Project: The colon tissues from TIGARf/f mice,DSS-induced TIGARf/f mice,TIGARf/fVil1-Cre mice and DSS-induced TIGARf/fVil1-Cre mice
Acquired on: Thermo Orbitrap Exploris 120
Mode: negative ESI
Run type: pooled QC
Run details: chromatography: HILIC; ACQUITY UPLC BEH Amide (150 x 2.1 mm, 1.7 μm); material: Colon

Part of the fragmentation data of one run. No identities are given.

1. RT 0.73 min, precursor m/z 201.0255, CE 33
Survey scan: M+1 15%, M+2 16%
{59.014 = 100; 61.988 = 4; 119.017 = 6; 141.932 = 7; 157.036 = 6; 159.015 = 4; 201.025 = 56}

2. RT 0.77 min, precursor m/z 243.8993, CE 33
{61.988 = 100; 197.906 = 23; 202.079 = 10; 203.086 = 4; 243.899 = 66}

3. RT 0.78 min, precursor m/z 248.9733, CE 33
{79.958 = 5; 80.965 = 9; 202.079 = 100; 203.086 = 43; 205.160 = 68; 236.974 = 4; 248.973 = 87}

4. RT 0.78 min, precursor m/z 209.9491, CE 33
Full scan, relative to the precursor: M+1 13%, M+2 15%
{61.988 = 100; 84.991 = 6; 202.079 = 21; 203.086 = 10; 209.949 = 88}

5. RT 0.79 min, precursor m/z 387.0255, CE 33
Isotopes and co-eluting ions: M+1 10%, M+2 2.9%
{59.014 = 100; 141.017 = 72; 163.995 = 3; 201.073 = 3; 202.055 = 4; 202.079 = 69; 203.086 = 38; 223.021 = 12; 240.174 = 3; 277.305 = 3; 305.024 = 10}

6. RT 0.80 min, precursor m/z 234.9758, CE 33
{59.014 = 100; 131.973 = 3; 155.027 = 12; 175.961 = 6; 190.987 = 7; 202.079 = 49; 203.087 = 23; 216.911 = 3; 234.977 = 56}

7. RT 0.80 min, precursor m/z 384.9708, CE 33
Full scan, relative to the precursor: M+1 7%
{61.988 = 5; 168.990 = 47; 182.936 = 3; 201.070 = 5; 202.079 = 100; 203.086 = 48; 276.337 = 3; 342.877 = 3; 384.967 = 4}

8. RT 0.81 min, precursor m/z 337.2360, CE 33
{59.014 = 25; 79.958 = 3; 96.960 = 26; 194.941 = 4; 201.069 = 5; 202.079 = 91; 203.087 = 47; 254.907 = 63; 255.233 = 100; 255.266 = 6; 255.907 = 3; 257.118 = 9; 337.237 = 55}

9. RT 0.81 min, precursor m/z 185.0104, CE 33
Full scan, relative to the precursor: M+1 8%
{61.989 = 14; 65.015 = 34; 118.993 = 13; 135.945 = 11; 153.021 = 10; 185.011 = 100}

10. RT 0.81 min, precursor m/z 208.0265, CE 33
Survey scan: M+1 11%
{126.010 = 3; 153.021 = 1; 165.020 = 38; 179.023 = 2; 202.079 = 19; 202.103 = 1; 203.086 = 9; 208.026 = 100}

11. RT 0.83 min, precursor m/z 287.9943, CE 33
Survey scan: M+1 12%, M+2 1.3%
{59.014 = 100; 202.079 = 49; 203.086 = 26; 203.973 = 6; 227.974 = 9; 287.994 = 29}

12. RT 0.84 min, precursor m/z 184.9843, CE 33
{118.993 = 57; 162.077 = 13; 184.985 = 100}

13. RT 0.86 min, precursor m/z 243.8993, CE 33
{61.988 = 100; 151.913 = 2; 197.906 = 27; 202.079 = 12; 203.087 = 7; 243.899 = 80}

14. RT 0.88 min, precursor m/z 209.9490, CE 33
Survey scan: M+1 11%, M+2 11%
{61.988 = 99; 84.991 = 25; 179.935 = 4; 201.071 = 4; 202.079 = 100; 203.087 = 55; 209.949 = 90}

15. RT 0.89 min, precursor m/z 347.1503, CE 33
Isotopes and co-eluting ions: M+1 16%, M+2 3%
{96.960 = 43; 202.079 = 10; 203.086 = 5; 265.148 = 100; 347.150 = 13}

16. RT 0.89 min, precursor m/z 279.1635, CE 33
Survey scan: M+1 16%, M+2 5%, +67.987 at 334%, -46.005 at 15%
{96.960 = 45; 178.983 = 3; 202.079 = 100; 202.104 = 4; 203.086 = 50; 236.922 = 4; 279.164 = 98}

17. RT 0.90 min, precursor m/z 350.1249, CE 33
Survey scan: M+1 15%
{61.988 = 10; 96.960 = 61; 202.079 = 60; 203.087 = 32; 265.111 = 4; 265.148 = 100; 268.147 = 2; 334.107 = 5; 350.127 = 78}

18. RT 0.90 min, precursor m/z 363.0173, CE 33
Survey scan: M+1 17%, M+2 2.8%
{96.960 = 6; 116.973 = 4; 201.069 = 3; 202.059 = 2; 202.079 = 100; 202.979 = 3; 203.087 = 52; 240.042 = 30; 265.147 = 6; 268.038 = 56; 268.072 = 4; 281.247 = 3; 283.021 = 3; 283.061 = 89; 363.016 = 39}

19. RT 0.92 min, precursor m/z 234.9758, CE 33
{57.976 = 2; 59.014 = 100; 87.983 = 4; 131.972 = 6; 155.018 = 8; 175.963 = 5; 190.987 = 2; 202.079 = 55; 203.087 = 23; 234.975 = 22}

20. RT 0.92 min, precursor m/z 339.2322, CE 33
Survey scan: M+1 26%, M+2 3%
{163.113 = 100; 164.116 = 92; 202.079 = 40; 203.086 = 19; 339.233 = 2}

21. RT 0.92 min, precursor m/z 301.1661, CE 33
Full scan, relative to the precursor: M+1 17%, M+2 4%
{79.957 = 3; 80.965 = 2; 134.994 = 2; 159.084 = 1; 161.064 = 2; 174.056 = 2; 202.079 = 20; 202.103 = 1; 203.059 = 1; 203.086 = 10; 217.072 = 34; 254.014 = 1; 285.135 = 15; 301.166 = 100}

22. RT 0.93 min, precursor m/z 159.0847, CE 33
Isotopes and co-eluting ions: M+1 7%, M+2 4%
{59.014 = 2; 59.967 = 2; 60.975 = 2; 74.991 = 17; 84.939 = 3; 86.954 = 2; 93.001 = 7; 99.926 = 9; 114.920 = 5; 114.949 = 20; 116.929 = 56; 132.032 = 1; 141.074 = 1; 143.053 = 3; 159.085 = 100}

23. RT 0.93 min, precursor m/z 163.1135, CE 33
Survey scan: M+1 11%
{61.988 = 3; 109.919 = 1; 114.022 = 1; 118.992 = 14; 135.043 = 1; 146.085 = 1; 163.113 = 100}

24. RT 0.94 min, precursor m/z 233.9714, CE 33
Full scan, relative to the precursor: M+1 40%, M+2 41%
{124.017 = 5; 154.015 = 100; 202.079 = 40; 203.086 = 20; 233.971 = 26}

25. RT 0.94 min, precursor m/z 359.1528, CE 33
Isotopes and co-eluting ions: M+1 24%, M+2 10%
{202.079 = 2; 203.087 = 1; 217.072 = 1; 275.060 = 1; 277.075 = 2; 357.137 = 2; 359.153 = 100}

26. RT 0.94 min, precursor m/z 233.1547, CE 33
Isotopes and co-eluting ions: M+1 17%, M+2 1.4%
{202.079 = 4; 203.086 = 2; 233.155 = 100}

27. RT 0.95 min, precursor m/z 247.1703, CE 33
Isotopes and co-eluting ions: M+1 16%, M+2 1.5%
{61.988 = 1; 202.079 = 6; 203.087 = 3; 231.139 = 1; 247.170 = 100}

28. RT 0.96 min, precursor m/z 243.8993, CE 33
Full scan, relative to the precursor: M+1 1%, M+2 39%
{61.988 = 100; 197.906 = 23; 202.079 = 13; 203.087 = 6; 243.899 = 70}

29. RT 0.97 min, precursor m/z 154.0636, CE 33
{95.051 = 31; 139.041 = 83; 154.064 = 100}

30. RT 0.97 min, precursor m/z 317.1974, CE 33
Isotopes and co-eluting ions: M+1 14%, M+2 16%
{59.014 = 6; 61.989 = 5; 183.829 = 3; 201.072 = 4; 202.054 = 4; 202.079 = 100; 203.087 = 49; 217.072 = 5; 219.071 = 4; 227.059 = 6; 229.160 = 39; 231.088 = 10; 233.104 = 9; 259.120 = 5; 273.149 = 11; 285.052 = 17; 301.164 = 5; 317.199 = 49}

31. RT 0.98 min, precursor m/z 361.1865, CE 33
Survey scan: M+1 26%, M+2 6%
{59.014 = 75; 60.017 = 7; 202.079 = 5; 203.087 = 3; 217.072 = 6; 218.073 = 12; 286.137 = 7; 301.166 = 10; 302.168 = 100}

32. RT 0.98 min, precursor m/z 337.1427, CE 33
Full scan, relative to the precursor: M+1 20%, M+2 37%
{59.014 = 12; 60.946 = 3; 79.958 = 4; 96.960 = 13; 106.010 = 3; 201.070 = 3; 202.079 = 100; 203.086 = 50; 207.793 = 3; 209.028 = 6; 254.907 = 18; 255.233 = 56; 337.139 = 11}

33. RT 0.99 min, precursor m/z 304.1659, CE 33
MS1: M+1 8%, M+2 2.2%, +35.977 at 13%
{136.990 = 1; 161.063 = 1; 163.061 = 1; 202.079 = 6; 203.086 = 3; 206.056 = 1; 219.069 = 10; 220.071 = 18; 287.133 = 1; 288.135 = 12; 304.166 = 100}

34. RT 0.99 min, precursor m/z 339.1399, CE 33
{163.113 = 5; 170.004 = 3; 183.012 = 100; 184.021 = 3; 197.028 = 10; 198.036 = 4; 202.079 = 15; 203.087 = 7}

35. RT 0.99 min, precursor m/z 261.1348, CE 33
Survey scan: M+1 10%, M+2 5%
{60.975 = 1; 107.017 = 2; 126.905 = 2; 149.009 = 5; 150.989 = 1; 161.064 = 3; 163.026 = 1; 177.041 = 40; 202.079 = 11; 203.086 = 7; 231.088 = 25; 245.103 = 14; 261.135 = 100}

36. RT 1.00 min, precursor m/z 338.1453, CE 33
{59.014 = 5; 61.988 = 17; 96.960 = 4; 183.013 = 11; 184.020 = 3; 201.072 = 5; 202.079 = 100; 202.116 = 3; 203.087 = 42; 239.145 = 3; 255.906 = 8; 256.237 = 14; 306.220 = 3}

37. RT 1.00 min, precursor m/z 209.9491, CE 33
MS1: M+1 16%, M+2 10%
{61.988 = 100; 84.991 = 6; 95.935 = 4; 202.079 = 27; 203.087 = 16; 209.949 = 83}

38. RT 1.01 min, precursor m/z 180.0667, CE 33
{92.027 = 100; 93.030 = 70}

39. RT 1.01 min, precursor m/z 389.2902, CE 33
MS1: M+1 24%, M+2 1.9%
{59.014 = 100; 61.988 = 2; 202.079 = 34; 203.087 = 15; 289.053 = 6}

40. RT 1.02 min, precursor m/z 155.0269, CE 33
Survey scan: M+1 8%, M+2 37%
{55.019 = 1; 59.014 = 1; 72.993 = 1; 73.030 = 2; 111.082 = 2; 129.092 = 1; 155.027 = 100}

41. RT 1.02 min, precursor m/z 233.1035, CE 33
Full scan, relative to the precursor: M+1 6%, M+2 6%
{59.014 = 5; 74.991 = 4; 149.009 = 21; 150.009 = 33; 154.015 = 11; 201.070 = 4; 202.079 = 100; 203.086 = 43; 215.912 = 6; 217.072 = 4; 218.074 = 65}

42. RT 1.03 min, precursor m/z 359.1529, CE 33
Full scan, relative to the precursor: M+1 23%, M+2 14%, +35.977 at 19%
{59.014 = 10; 62.985 = 3; 176.930 = 28; 194.940 = 23; 202.079 = 100; 203.086 = 48; 258.933 = 9; 270.748 = 3; 276.887 = 5; 276.943 = 31; 294.900 = 8; 298.202 = 3; 315.233 = 18; 359.154 = 96}

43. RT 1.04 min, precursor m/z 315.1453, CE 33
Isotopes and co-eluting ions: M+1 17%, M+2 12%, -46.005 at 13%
{69.035 = 1; 74.991 = 5; 77.006 = 2; 93.001 = 2; 95.050 = 1; 134.994 = 2; 155.054 = 14; 159.085 = 5; 161.064 = 1; 202.079 = 17; 203.087 = 8; 214.914 = 1; 217.072 = 43; 231.050 = 1; 232.925 = 3; 254.906 = 5; 299.112 = 2; 315.145 = 100}

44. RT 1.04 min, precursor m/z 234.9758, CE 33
{59.014 = 100; 87.983 = 3; 131.973 = 4; 155.018 = 5; 175.963 = 5; 190.986 = 8; 201.071 = 3; 202.079 = 48; 202.103 = 2; 203.086 = 29; 234.976 = 54}

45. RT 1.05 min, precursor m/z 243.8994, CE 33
{61.988 = 100; 151.914 = 2; 197.906 = 24; 202.079 = 9; 203.086 = 4; 243.899 = 67}

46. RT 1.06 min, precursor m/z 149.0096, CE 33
{92.027 = 56; 108.022 = 9; 113.866 = 2; 123.056 = 3; 136.017 = 100}

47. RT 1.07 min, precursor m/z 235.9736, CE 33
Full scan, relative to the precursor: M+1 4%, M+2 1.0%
{59.014 = 100; 132.971 = 3; 176.961 = 3; 177.092 = 2; 191.984 = 7; 202.079 = 24; 203.086 = 11; 235.974 = 11}

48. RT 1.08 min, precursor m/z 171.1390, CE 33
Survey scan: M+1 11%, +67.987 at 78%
{170.833 = 3; 171.102 = 2; 171.139 = 100; 171.199 = 1}

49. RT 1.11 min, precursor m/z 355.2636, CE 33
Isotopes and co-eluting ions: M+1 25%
{59.014 = 8; 151.810 = 1; 167.857 = 1; 177.093 = 2; 179.108 = 2; 183.012 = 2; 199.008 = 1; 201.071 = 2; 202.056 = 1; 202.079 = 32; 203.087 = 13; 231.894 = 1; 242.263 = 1; 257.228 = 2; 277.217 = 1; 311.275 = 10; 340.204 = 3; 355.265 = 100}

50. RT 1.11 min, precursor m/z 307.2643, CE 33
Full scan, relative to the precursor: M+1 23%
{202.079 = 3; 203.087 = 1; 307.264 = 100}

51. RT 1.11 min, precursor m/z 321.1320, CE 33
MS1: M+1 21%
{50.958 = 3; 58.965 = 3; 61.989 = 4; 96.960 = 8; 109.056 = 3; 138.069 = 3; 139.040 = 4; 141.017 = 3; 154.064 = 11; 182.059 = 4; 195.139 = 44; 202.079 = 100; 202.103 = 4; 203.086 = 46; 239.128 = 27; 239.198 = 3; 277.253 = 9; 294.952 = 3}

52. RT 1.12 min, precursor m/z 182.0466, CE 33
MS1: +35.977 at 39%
{134.038 = 8; 134.164 = 4; 155.037 = 10; 164.035 = 25; 182.046 = 100}

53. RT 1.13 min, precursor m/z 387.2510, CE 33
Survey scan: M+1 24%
{59.014 = 21; 202.079 = 18; 203.087 = 9; 305.249 = 100; 387.251 = 54}

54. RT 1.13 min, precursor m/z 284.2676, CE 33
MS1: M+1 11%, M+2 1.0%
{202.079 = 1; 284.267 = 100}

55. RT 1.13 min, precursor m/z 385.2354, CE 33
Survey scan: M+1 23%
{59.014 = 18; 168.989 = 2; 202.079 = 9; 203.087 = 4; 205.196 = 2; 259.243 = 6; 303.233 = 62; 385.236 = 100}

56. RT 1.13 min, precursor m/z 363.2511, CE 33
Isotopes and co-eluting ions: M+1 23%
{59.014 = 22; 202.079 = 7; 203.086 = 3; 281.248 = 99; 363.251 = 100}

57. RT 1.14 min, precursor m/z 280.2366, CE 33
{202.079 = 4; 203.087 = 2; 280.236 = 100}

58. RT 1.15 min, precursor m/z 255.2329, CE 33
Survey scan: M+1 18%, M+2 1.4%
{255.162 = 1; 255.177 = 1; 255.233 = 100; 255.288 = 1}

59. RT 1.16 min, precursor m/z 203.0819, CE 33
{59.014 = 4; 78.986 = 2; 79.958 = 5; 95.050 = 2; 96.960 = 3; 123.045 = 100; 172.992 = 7; 203.086 = 21}

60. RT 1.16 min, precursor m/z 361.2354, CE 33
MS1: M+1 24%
{59.014 = 21; 202.079 = 23; 203.086 = 11; 279.233 = 100; 361.235 = 95}

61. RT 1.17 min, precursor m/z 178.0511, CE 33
{59.181 = 47; 78.658 = 48; 84.479 = 61; 88.014 = 45; 91.037 = 46; 95.935 = 100; 147.694 = 52}

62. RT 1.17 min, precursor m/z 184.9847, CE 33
{118.993 = 36; 184.985 = 100}

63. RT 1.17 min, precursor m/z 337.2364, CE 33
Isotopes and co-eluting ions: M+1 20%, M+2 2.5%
{59.014 = 23; 202.079 = 6; 203.086 = 3; 255.233 = 100; 337.236 = 86}

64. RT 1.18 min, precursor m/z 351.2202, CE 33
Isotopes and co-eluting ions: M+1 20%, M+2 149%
{59.014 = 6; 72.993 = 3; 202.079 = 56; 203.086 = 22; 253.217 = 18; 255.233 = 100; 269.046 = 7; 335.204 = 5}

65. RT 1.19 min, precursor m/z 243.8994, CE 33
{61.988 = 100; 151.914 = 3; 197.906 = 24; 202.079 = 12; 203.086 = 6; 243.899 = 72}

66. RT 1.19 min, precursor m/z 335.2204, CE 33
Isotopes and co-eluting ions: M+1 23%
{59.014 = 31; 202.079 = 50; 203.086 = 24; 209.155 = 14; 253.143 = 6; 253.217 = 100; 253.245 = 2; 335.219 = 92}

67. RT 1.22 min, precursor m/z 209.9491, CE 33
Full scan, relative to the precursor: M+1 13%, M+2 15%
{61.988 = 100; 84.991 = 7; 202.079 = 23; 203.087 = 12; 209.949 = 91}

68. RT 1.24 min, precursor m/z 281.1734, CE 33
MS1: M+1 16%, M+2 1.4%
{59.014 = 27; 199.170 = 100; 202.079 = 9; 203.086 = 5; 281.174 = 73}

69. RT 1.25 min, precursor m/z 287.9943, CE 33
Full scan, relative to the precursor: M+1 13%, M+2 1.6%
{59.014 = 100; 143.952 = 3; 202.079 = 33; 203.087 = 18; 203.973 = 7; 227.973 = 10; 287.994 = 29}

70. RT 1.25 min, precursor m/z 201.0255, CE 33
{59.014 = 100; 61.988 = 4; 119.017 = 3; 141.932 = 5; 157.035 = 4; 159.015 = 3; 159.032 = 6; 173.048 = 5; 201.026 = 63}

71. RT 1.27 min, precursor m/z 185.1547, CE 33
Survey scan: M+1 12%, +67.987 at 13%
{184.928 = 1; 184.985 = 1; 185.155 = 100}

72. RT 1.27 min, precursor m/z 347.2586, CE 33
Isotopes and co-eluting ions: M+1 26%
{59.014 = 7; 69.962 = 3; 91.044 = 3; 151.821 = 3; 160.105 = 3; 195.140 = 6; 202.079 = 100; 203.054 = 3; 203.086 = 48; 265.149 = 4; 329.246 = 4; 333.188 = 3; 347.259 = 45}

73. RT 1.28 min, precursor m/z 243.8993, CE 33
{59.014 = 2; 61.988 = 100; 119.924 = 2; 151.913 = 2; 197.906 = 24; 202.079 = 9; 203.086 = 5; 243.899 = 70}

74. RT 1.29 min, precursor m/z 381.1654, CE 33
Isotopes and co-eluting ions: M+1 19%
{54.082 = 2; 59.014 = 21; 96.960 = 11; 174.993 = 4; 201.071 = 5; 202.079 = 77; 203.087 = 38; 217.003 = 34; 222.936 = 3; 231.176 = 12; 283.264 = 6; 299.008 = 12; 299.048 = 3; 299.163 = 100; 299.258 = 39; 321.241 = 4; 381.165 = 57}
